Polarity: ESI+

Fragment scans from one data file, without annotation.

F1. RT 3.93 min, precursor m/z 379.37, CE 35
245.98/1492
247.15/1681
266.31/1561
267.15/2081
288.99/2421
289.95/1536
290.79/2224
291.89/5508
303.07/1422
304.96/2544
306.91/4307
307.84/10000
316.99/1616
318.85/1384
322.97/9980
334.73/6030
335.93/4351
337.11/1995
338.21/4897
350.74/2527
351.94/2482
355.78/7183
358.73/1467
361.07/7192
362.00/1912
367.07/1472
370.01/1572
376.71/1589

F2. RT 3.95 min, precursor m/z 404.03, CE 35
215.52/2798
270.12/4714
286.71/2510
314.83/2698
327.04/2247
327.98/2246
331.00/3989
332.00/4504
332.76/2408
340.06/2793
343.02/5322
344.12/4656
345.28/2401
346.16/2661
359.07/3254
359.95/3145
360.95/3762
362.05/3770
362.89/10000
375.95/3828
379.39/5889
380.81/7803
385.22/7593
386.09/7573
391.97/3335
394.91/2683
395.62/3064
403.68/7896

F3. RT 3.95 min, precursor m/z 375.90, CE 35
299.66/393
300.35/699
330.79/449
331.90/859
332.87/389
334.85/357
347.93/364
352.96/461
356.91/461
358.15/445
363.41/10000
364.17/1080
369.35/5850
370.10/425
375.52/312

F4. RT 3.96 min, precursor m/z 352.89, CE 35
235.10/661
262.94/673
264.02/626
266.38/776
274.93/1049
277.16/950
279.17/1294
281.13/1843
282.23/10000
283.24/1426
290.23/975
291.35/1827
292.11/1033
293.00/804
307.71/1953
308.73/2017
310.94/2837
311.98/732
326.92/1169
328.33/860
329.54/5020
334.17/3896
335.06/2954
337.64/3179
340.81/1392
343.59/5200
344.26/1379
353.01/3135

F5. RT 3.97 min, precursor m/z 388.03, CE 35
258.91/1022
272.09/1337
298.10/1194
300.14/1012
314.90/1097
316.28/3142
323.11/1810
324.09/1583
327.08/2249
328.13/2510
331.10/10000
332.27/1394
344.12/1744
346.28/2335
346.97/2822
358.89/1776
362.96/1531
364.05/1194
364.91/6060
369.19/4006
370.09/6089
371.09/3738
371.95/1202
373.49/1025
376.66/1122
378.70/1399
381.31/1691
387.79/2878

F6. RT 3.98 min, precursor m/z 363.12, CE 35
217.03/938
270.99/1323
278.81/986
286.05/967
286.80/1156
289.06/2137
290.08/1313
290.96/1437
291.94/1479
302.84/1766
304.95/991
306.84/1251
308.24/973
317.66/1008
318.91/10000
319.86/5757
321.90/2683
334.85/2102
336.49/1135
337.58/1116
338.86/1422
339.86/5938
343.76/914
345.00/4197
353.32/1378
353.98/1464
355.13/2048
357.78/1005

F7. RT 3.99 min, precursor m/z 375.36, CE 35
177.98/339
236.13/363
246.99/314
267.89/416
299.63/381
300.54/814
302.56/648
314.94/624
316.03/368
330.89/1102
331.95/306
332.93/318
334.08/491
351.70/663
356.87/1437
358.10/400
359.13/342
363.33/10000
365.98/810
369.32/2910

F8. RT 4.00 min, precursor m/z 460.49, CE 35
323.65/1489
327.87/1677
330.15/1536
332.15/2600
341.94/1732
343.98/1598
345.27/1331
347.76/4841
352.43/1470
383.74/2299
385.99/1379
388.00/3738
397.53/1396
398.28/1705
399.47/3354
400.07/4470
403.56/10000
415.28/2412
416.07/1515
417.06/2225
436.56/1606
440.12/1533
442.04/9990
443.22/8042
445.30/1833
448.71/3838
450.98/4395
452.20/2001

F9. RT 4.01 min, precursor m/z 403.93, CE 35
313.47/2886
323.14/2263
327.21/1869
330.98/1849
332.17/3169
339.50/2024
342.50/3069
343.41/2705
344.22/3174
357.97/2566
359.30/2612
359.98/4165
360.87/2338
361.88/5142
362.84/5806
376.14/1949
379.79/3315
380.66/4001
385.10/9189
386.01/10000
391.27/2396
392.18/3027
394.04/2825
394.94/4351
397.86/2255
400.69/1810
402.01/1849
403.79/7896

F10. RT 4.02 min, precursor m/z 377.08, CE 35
177.91/2720
269.87/2467
286.92/1691
289.77/1656
301.97/1886
303.80/1127
304.85/1958
313.26/1114
315.16/1538
316.99/2153
320.88/1285
331.92/4268
332.81/10000
333.90/5225
335.89/2417
336.80/1240
348.72/1396
353.66/4395
358.21/1074
359.04/8213
359.97/2218
364.50/2754
365.29/1117
367.10/1589
367.98/3674
370.40/5298
371.59/1304
376.91/7856

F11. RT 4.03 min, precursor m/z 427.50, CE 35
307.57/1847
308.97/2190
315.10/1973
336.90/5366
338.02/3013
351.15/1782
355.05/4761
355.95/1639
363.92/3052
367.15/1696
368.44/6753
381.06/2173
382.88/10000
383.85/6064
385.71/4709
399.78/1836
400.72/1650
401.97/2549
403.85/5010
404.88/1852
408.85/3093
409.45/5317
410.19/1815
412.29/6597
413.31/3140
415.48/4233
416.47/3098
417.84/2566

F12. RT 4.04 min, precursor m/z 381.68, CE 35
177.10/1909
262.82/1849
275.07/2900
291.12/2224
292.81/2039
306.58/1680
308.46/1756
316.97/2135
317.83/2527
320.98/2022
321.98/3148
324.00/2069
325.17/1760
336.75/2170
337.88/3022
338.95/1736
339.97/8553
340.75/2392
352.71/3154
357.79/7214
362.17/1978
363.00/10000
363.96/4801
369.16/4919
372.52/6867
375.09/3249
375.79/1717
381.89/7550

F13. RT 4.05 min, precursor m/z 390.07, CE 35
257.31/679
261.10/418
299.97/478
300.98/573
306.06/418
313.83/458
316.05/448
318.03/983
321.71/773
329.15/435
330.01/1136
332.10/502
345.95/1511
346.81/558
348.72/768
361.84/1071
363.80/469
366.37/1024
371.58/1171
372.20/2595
373.12/410
377.31/565
377.97/564
380.00/1096
381.71/1076
383.56/10000
386.03/461
389.82/1772

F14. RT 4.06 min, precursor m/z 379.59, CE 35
246.53/1990
261.94/1971
268.54/1760
273.52/2656
289.98/2766
291.76/10000
304.83/2671
307.94/7969
320.17/1992
322.36/2812
323.00/8306
326.01/2883
334.12/2583
334.95/4336
335.90/6255
336.87/2673
337.89/2788
338.68/1877
343.71/1813
351.54/3596
355.82/3320
356.69/2175
361.00/6509
362.09/3066
364.41/1909
369.56/1760
370.61/4456
376.95/3269

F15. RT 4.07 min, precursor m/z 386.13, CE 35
270.22/2104
297.96/1505
310.79/1125
312.11/1349
313.07/1797
314.42/1508
315.23/1312
322.18/2966
325.41/2053
326.18/2771
327.09/3093
327.78/1180
329.11/6187
341.67/3706
344.91/1757
350.70/1140
358.91/1125
362.74/4006
367.34/1154
368.00/5811
369.07/3171
370.11/1339
370.93/1151
374.07/4685
376.55/2004
377.26/2737
383.01/1127
385.80/10000

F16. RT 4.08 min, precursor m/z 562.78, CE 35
317.41/337
449.35/325
452.89/888
489.49/316
492.78/637
496.81/313
498.06/359
501.28/1646
501.95/3604
520.10/334
544.66/2325
545.51/601
550.75/357
551.53/537
553.35/3247
554.15/10000
562.83/462

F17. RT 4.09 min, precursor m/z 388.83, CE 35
203.96/2720
234.03/1819
300.30/2067
314.85/1625
315.84/1393
316.81/1378
319.41/1746
320.63/1670
325.71/1326
328.06/4312
343.92/1360
344.93/1681
345.86/3040
346.92/2932
359.85/1321
360.78/1497
363.76/1295
364.78/4246
365.81/2438
370.27/6221
371.10/10000
372.79/1451
373.67/1501
376.28/1737
378.98/3315
380.04/2003
383.38/1431
388.83/5288

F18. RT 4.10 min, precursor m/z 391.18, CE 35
148.93/10000
166.88/1985
217.91/1160
263.07/1445
279.03/2625
300.89/4102
315.16/1138
316.18/1074
316.88/1416
318.93/2113
331.04/1813
335.63/1124
346.17/1283
346.97/2856
347.93/2134
348.81/1669
349.87/1781
351.03/1650
362.59/1503
367.69/2380
372.94/9966
378.55/1562
379.42/1086
380.32/1210
382.11/4382
382.93/1399
385.48/1173
391.19/3259

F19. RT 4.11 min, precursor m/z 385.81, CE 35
129.91/1790
258.90/5337
276.73/10000
294.55/2047
309.32/2319
311.10/2988
312.98/3396
320.98/3274
322.04/2698
325.08/3354
327.00/1978
328.76/6328
335.64/1667
340.34/4524
342.18/3975
343.61/2469
344.38/2815
345.13/3186
362.74/2776
365.73/1710
367.09/4080
368.05/6265
368.95/2052
370.27/1697
373.97/6235
376.54/4568
377.25/4587
385.97/9473

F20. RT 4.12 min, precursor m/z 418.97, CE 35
128.92/1937
233.80/1334
274.99/1858
287.49/1497
291.59/1528
293.04/1388
300.92/1656
326.33/1371
328.66/2563
342.99/2096
346.99/1626
357.99/2336
359.20/1512
373.86/1451
374.76/3108
375.83/1462
377.86/1466
390.36/1395
398.42/2103
400.22/4565
401.21/7183
404.32/1896
406.75/10000
407.48/3274
408.73/1361
409.93/3425
412.44/6030
419.18/2256

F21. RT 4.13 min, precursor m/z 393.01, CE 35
148.85/1037
149.99/685
275.05/304
278.69/407
279.88/649
302.89/10000
303.85/326
319.02/375
319.65/432
320.59/6064
321.88/735
332.06/557
332.90/367
336.35/648
347.85/695
348.92/585
349.84/522
350.98/388
374.77/1996
376.43/307
380.97/1033
383.21/912
384.18/648
393.00/1377

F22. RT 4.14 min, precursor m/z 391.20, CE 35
205.81/1518
272.77/796
300.79/5913
301.94/755
316.68/1197
317.95/1922
318.80/2800
319.79/875
330.44/710
331.12/1001
332.41/1291
333.88/790
346.31/1972
347.02/1527
348.00/1131
349.94/1475
362.81/812
364.45/1085
365.83/1144
367.81/1811
372.92/10000
373.77/957
375.40/1409
379.16/923
381.98/4386
382.70/1653
384.41/952
386.67/964

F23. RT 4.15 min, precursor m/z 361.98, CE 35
157.99/1224
175.14/3066
234.91/2294
285.78/2104
287.87/1231
289.25/1344
289.88/2124
300.67/1536
301.93/1737
304.04/1353
306.11/2273
316.91/7056
317.93/10000
318.91/3555
325.21/1302
333.84/1953
334.72/1331
335.61/2805
336.76/1672
338.22/1168
343.21/1738
344.10/3745
350.12/2311
352.83/2866
355.67/1647
356.70/2028
359.09/1381
360.47/1730

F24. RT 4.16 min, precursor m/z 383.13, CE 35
197.99/1783
215.81/1307
255.79/1790
291.02/1362
292.81/3506
302.86/1556
308.95/2576
309.98/1243
310.75/1417
318.88/5396
320.00/1428
322.27/2439
323.25/1572
338.48/1765
340.06/2581
341.05/2639
342.10/3743
356.81/2727
359.85/1636
364.77/4636
365.39/2039
370.05/1686
371.25/3225
372.30/1748
373.88/9409
376.31/1747
377.66/1344
382.78/10000

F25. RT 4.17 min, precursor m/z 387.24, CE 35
201.99/2256
259.19/1887
259.84/10000
277.62/5029
294.52/1829
299.00/2480
300.07/2404
313.18/2383
316.13/1873
323.18/1688
324.24/2822
327.02/3711
330.26/2183
342.19/1498
343.05/4695
344.96/2313
345.83/1880
358.74/1558
363.79/4229
368.91/9487
369.88/2321
373.17/1483
374.67/1749
377.71/4380
378.55/3167
383.72/1556
384.56/2408
387.60/4275

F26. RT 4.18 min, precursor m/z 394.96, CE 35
304.74/1511
319.07/751
319.96/674
322.09/971
322.88/860
330.92/850
332.84/503
333.90/1071
334.63/494
337.09/644
338.84/479
340.23/582
350.12/625
350.91/981
366.71/870
368.61/475
369.62/723
376.29/1820
376.93/10000
379.87/778
380.75/539
382.70/2026
385.51/1851
386.55/675
388.01/1050
388.69/1534
389.65/503
394.80/8755

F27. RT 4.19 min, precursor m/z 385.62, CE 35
199.94/1705
257.20/1356
257.90/2402
258.95/5610
269.32/1387
275.73/1332
276.82/10000
292.86/1771
297.15/1333
310.12/1995
311.16/5596
321.14/3044
322.15/3018
324.13/1747
324.96/3540
327.83/1836
341.17/2466
342.06/2478
343.34/2644
344.01/2534
345.14/1702
357.03/1584
366.67/3589
367.32/3843
367.98/3743
373.60/2363
376.23/6899
385.95/5176

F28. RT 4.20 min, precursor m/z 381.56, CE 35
235.96/548
253.81/560
274.40/463
291.03/471
292.63/991
307.00/690
308.93/596
310.04/496
316.89/1083
321.17/717
322.26/680
323.10/615
336.86/1351
337.95/1392
339.89/1009
352.85/679
355.93/605
357.96/966
362.86/10000
363.48/528
364.13/1246
365.40/466
369.10/1604
369.73/602
372.35/1837
375.19/1917
376.78/665
381.87/1061

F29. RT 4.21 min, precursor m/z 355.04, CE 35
167.89/2588
210.12/671
226.92/1729
227.88/608
264.94/687
267.06/5605
269.07/1265
282.69/620
284.91/10000
291.23/670
293.12/713
295.25/876
297.03/919
299.07/597
310.25/997
310.98/1926
313.79/681
327.17/1153
336.12/2910
337.12/3794
338.19/719
339.30/817
342.86/699
344.57/1271
345.42/2700
346.21/582
348.03/748
355.03/2296

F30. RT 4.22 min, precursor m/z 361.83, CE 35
174.94/2139
234.87/1603
240.83/1812
244.93/1459
245.94/1162
247.09/1416
271.80/1073
283.58/1100
284.89/3953
289.17/1853
290.00/2068
298.50/1449
299.16/1041
300.87/4724
316.87/6982
317.77/10000
318.87/4468
333.57/2048
335.02/1992
335.91/1603
337.99/1169
339.00/1163
343.24/5210
344.08/2812
346.28/1129
352.04/2128
353.20/2793
361.85/4436

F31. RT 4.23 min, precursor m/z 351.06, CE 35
165.94/462
223.74/10000
230.93/482
241.75/3708
261.38/626
275.05/1160
276.93/1046
278.00/574
278.99/640
287.06/2480
292.81/1493
304.80/653
305.74/579
306.76/1403
307.87/1158
308.82/520
322.88/1209
324.74/889
327.88/1161
332.46/1641
333.14/1406
335.90/1232
341.05/1266
341.71/1373
342.50/726
345.06/908
346.43/480
350.68/2886

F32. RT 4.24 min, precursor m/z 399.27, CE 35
213.90/2847
214.81/8327
271.97/3141
290.90/2836
308.81/4957
313.08/3624
318.98/7637
320.91/2793
323.06/3916
327.01/4775
339.07/7887
340.25/3005
342.00/2836
353.83/3312
355.96/3780
357.25/6199
357.97/2903
370.90/2754
372.83/2783
379.12/3197
381.02/10000
381.96/4243
383.72/5637
386.94/5033
388.96/2877
389.97/5688
397.36/2607
399.63/4716

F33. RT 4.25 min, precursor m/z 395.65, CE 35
228.86/519
250.06/651
258.10/439
289.04/575
304.95/645
306.93/486
318.93/880
321.01/746
322.32/1018
330.71/494
331.98/529
333.11/529
334.77/659
338.85/501
349.83/363
350.81/458
351.98/848
352.82/417
354.16/913
365.91/352
366.77/563
369.68/371
376.85/10000
377.89/1047
386.10/1131
387.10/341
394.02/936
395.81/1159

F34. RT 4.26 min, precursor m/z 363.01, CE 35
178.02/2961
217.00/1465
235.89/5479
253.65/4915
278.73/2571
288.82/1196
298.90/1844
300.88/1740
302.33/1293
303.02/1398
306.86/2046
308.81/1472
317.79/2023
318.87/10000
319.85/8921
321.29/1187
334.38/1360
335.06/1255
335.90/1406
337.09/1672
342.74/1613
344.11/2351
345.04/4180
346.15/1522
350.54/1367
353.07/2949
353.94/4607
362.79/5840

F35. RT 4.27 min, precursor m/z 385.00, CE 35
199.97/1973
257.25/2491
257.99/10000
275.78/1973
294.84/2288
311.04/2235
313.39/2201
317.11/2137
319.14/2141
320.11/2275
321.23/2976
323.27/2563
324.20/2292
325.14/3005
327.93/1990
339.89/3169
340.94/4099
343.83/3223
344.88/3950
358.34/2125
366.17/4871
367.16/7402
367.89/2062
372.78/4192
375.53/7192
376.76/2937
382.01/2225
385.03/8306

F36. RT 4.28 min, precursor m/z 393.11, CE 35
148.85/477
207.81/358
266.04/421
274.79/363
302.72/10000
303.91/479
317.69/413
318.86/406
320.51/5054
321.82/341
328.84/532
336.11/315
349.85/491
351.01/396
351.88/2842
374.74/1652
381.37/386
383.39/553
386.31/412

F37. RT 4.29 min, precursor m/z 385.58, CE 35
199.94/2649
256.79/3273
257.90/10000
258.84/4614
275.81/2858
276.81/7413
300.00/2970
311.08/3109
315.15/3353
321.48/2483
323.66/2063
325.07/4593
325.99/2685
328.80/3814
340.69/5715
341.69/3294
342.88/3897
343.84/7890
346.77/2129
356.92/3332
358.88/2930
359.90/4558
361.78/3238
367.00/7156
368.02/7986
375.76/2120
383.96/2271
385.80/7542

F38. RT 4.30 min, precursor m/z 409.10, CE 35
128.91/515
146.90/926
276.23/604
294.24/10000
318.80/8638
319.79/623
335.88/804
336.64/1619
340.95/532
347.14/381
351.03/507
351.80/1086
363.86/637
364.98/1107
365.82/619
367.83/1166
369.90/388
381.83/546
383.71/432
390.19/975
391.15/2029
392.27/1672
393.51/437
396.54/385
399.67/1372
400.79/382
402.63/553
408.87/983

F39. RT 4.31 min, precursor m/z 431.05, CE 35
245.90/2219
257.03/1821
263.68/2164
303.29/3821
318.94/3218
320.79/6265
340.91/2302
342.03/1689
356.14/1700
356.88/3315
357.97/1863
358.69/1693
359.70/3003
360.76/3911
362.64/2036
370.97/3677
374.87/2500
386.06/1638
386.77/2051
387.88/4116
388.74/2174
389.80/2024
402.59/2263
404.70/2025
405.87/2903
412.88/10000
421.53/4854
430.68/7681

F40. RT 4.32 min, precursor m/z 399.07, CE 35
214.88/2676
308.82/5518
319.01/3223
321.09/2915
324.98/3643
326.94/3098
328.78/3289
330.45/2301
335.88/2400
342.17/3613
342.96/3506
354.78/6514
355.82/5293
357.11/2539
370.86/2515
372.92/4194
373.84/4033
374.60/2522
375.65/3008
378.64/2346
380.54/6592
381.28/3418
383.59/2742
385.02/4170
388.81/2610
389.70/5854
392.02/3870
399.10/10000

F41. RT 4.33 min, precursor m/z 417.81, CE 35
232.95/3521
249.67/2019
290.19/2837
290.94/5815
308.73/2520
329.00/1960
342.09/2240
342.92/3496
343.98/3916
345.85/2019
346.84/2900
353.92/4399
356.39/2183
358.04/2009
358.84/2129
372.85/3462
374.02/6929
374.94/2896
376.09/2092
388.77/2191
389.93/3000
399.12/5557
400.07/10000
406.06/2043
406.67/3225
408.43/6655
415.99/1995
417.84/7466

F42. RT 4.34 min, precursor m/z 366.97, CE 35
239.92/1842
240.82/10000
257.79/721
258.83/1843
292.84/740
293.93/961
294.96/875
296.22/871
297.16/666
302.79/4131
303.82/930
307.02/1140
310.26/912
311.02/1185
320.51/757
322.27/1233
322.99/750
323.95/1025
325.11/627
330.98/670
340.94/750
348.28/1375
349.04/2659
352.92/728
357.24/1499
361.48/618
365.00/817
366.93/4216

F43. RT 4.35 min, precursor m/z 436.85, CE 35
303.09/613
308.86/2075
327.99/586
332.84/728
343.66/665
344.98/10000
346.21/811
346.93/3140
348.03/701
348.88/617
350.18/776
363.65/789
364.89/823
367.95/654
370.38/606
377.21/892
380.68/911
386.78/575
392.92/2581
395.70/786
408.53/695
410.66/1361
411.85/843
418.40/2399
419.12/1688
427.27/1543
428.05/1282
436.90/1721

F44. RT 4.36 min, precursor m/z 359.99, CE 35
175.01/1615
214.87/1692
232.27/1332
285.92/2078
287.79/2632
290.09/991
298.80/2786
299.93/5737
301.03/1318
302.16/2363
303.07/2374
303.94/2035
314.60/2180
315.86/10000
316.82/5479
317.85/2487
318.81/2388
320.87/920
332.02/2117
332.98/2542
333.67/2122
334.67/1310
341.24/1646
341.98/3525
342.97/1110
350.07/2472
351.06/2620
359.82/7021

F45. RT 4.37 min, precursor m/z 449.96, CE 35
321.99/6978
322.96/8594
331.88/1885
357.90/3960
359.83/2012
361.79/2448
375.28/2654
375.95/4045
377.13/8418
377.87/7993
378.98/2260
387.20/2639
388.46/2070
391.92/3350
405.03/2598
405.92/5186
406.96/4641
409.95/2073
414.38/2368
422.20/4155
423.17/4519
424.11/2761
430.21/2510
431.63/7725
432.43/3750
440.17/3542
440.90/6079
449.79/10000

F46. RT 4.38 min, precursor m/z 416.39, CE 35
175.15/8286
230.80/9097
242.67/4797
248.59/5596
254.14/2815
288.13/2529
288.97/2896
289.91/2340
311.85/3245
312.76/2300
328.01/2166
341.99/3774
342.93/2186
345.07/2734
347.95/4683
355.94/2164
359.82/2126
360.74/3457
371.90/3076
372.85/3621
374.93/3538
387.76/3784
390.63/1964
392.62/2355
398.02/10000
399.11/7290
406.85/2629
407.75/2542

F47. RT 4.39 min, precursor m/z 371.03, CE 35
242.92/10000
244.00/3386
260.89/1621
261.63/2063
297.05/3064
300.68/1682
306.94/2321
307.98/1497
309.90/1434
311.21/3557
312.90/2634
313.83/1735
315.05/2517
316.00/1636
326.29/1672
327.03/2496
328.08/2430
330.02/1757
330.81/1750
334.82/1748
343.08/2732
344.74/2556
345.75/1819
352.03/2622
353.01/5044
360.86/2444
361.90/4260
370.85/9375

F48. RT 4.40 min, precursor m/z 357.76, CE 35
231.01/3789
238.97/1953
251.98/4934
267.92/1816
269.04/2360
269.90/2417
283.08/3877
284.98/1771
285.81/1709
286.95/5894
288.07/2025
297.05/3955
298.00/1414
301.00/3381
301.89/2690
313.19/3723
313.93/2352
314.92/1858
321.13/1772
329.85/2505
330.95/1399
334.03/1394
338.09/1669
339.05/2001
339.93/2983
347.76/2805
348.82/1823
357.63/10000

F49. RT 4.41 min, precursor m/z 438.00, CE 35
294.24/2495
301.86/1650
310.88/1868
319.94/1598
328.38/1996
329.98/1542
345.05/3066
346.06/5898
354.08/1707
364.25/1866
365.09/2053
374.18/1678
380.84/1498
383.49/1860
392.90/4888
393.92/5854
394.90/6772
409.70/2104
411.93/2003
412.88/1633
418.99/1475
420.15/4939
425.07/1372
426.16/2014
427.68/3225
428.74/2527
429.50/2051
437.67/10000

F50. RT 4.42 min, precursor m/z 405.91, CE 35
289.06/2991
303.82/1545
315.82/1669
316.79/3445
331.92/3462
333.75/2886
334.59/3237
335.90/1838
339.77/1403
341.81/2761
345.02/3169
346.09/1692
350.81/2004
359.81/1498
360.79/2656
361.94/10000
362.89/3164
363.84/1521
364.87/1451
377.96/2747
379.03/2030
379.94/3252
380.85/3855
386.89/2067
387.91/5928
395.79/1837
396.77/1639
405.81/4185

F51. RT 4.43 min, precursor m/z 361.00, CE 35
214.89/3220
232.62/2134
242.86/1055
286.89/1475
288.88/1340
289.87/3474
292.85/1237
300.95/1083
302.96/1687
303.85/896
304.89/1489
305.74/952
306.97/967
315.81/1917
316.90/9180
317.87/10000
319.97/934
322.99/1064
333.26/1565
334.13/1803
334.93/2073
335.70/2494
342.28/1210
343.14/2365
345.66/938
351.00/1227
355.76/1066
360.72/5254
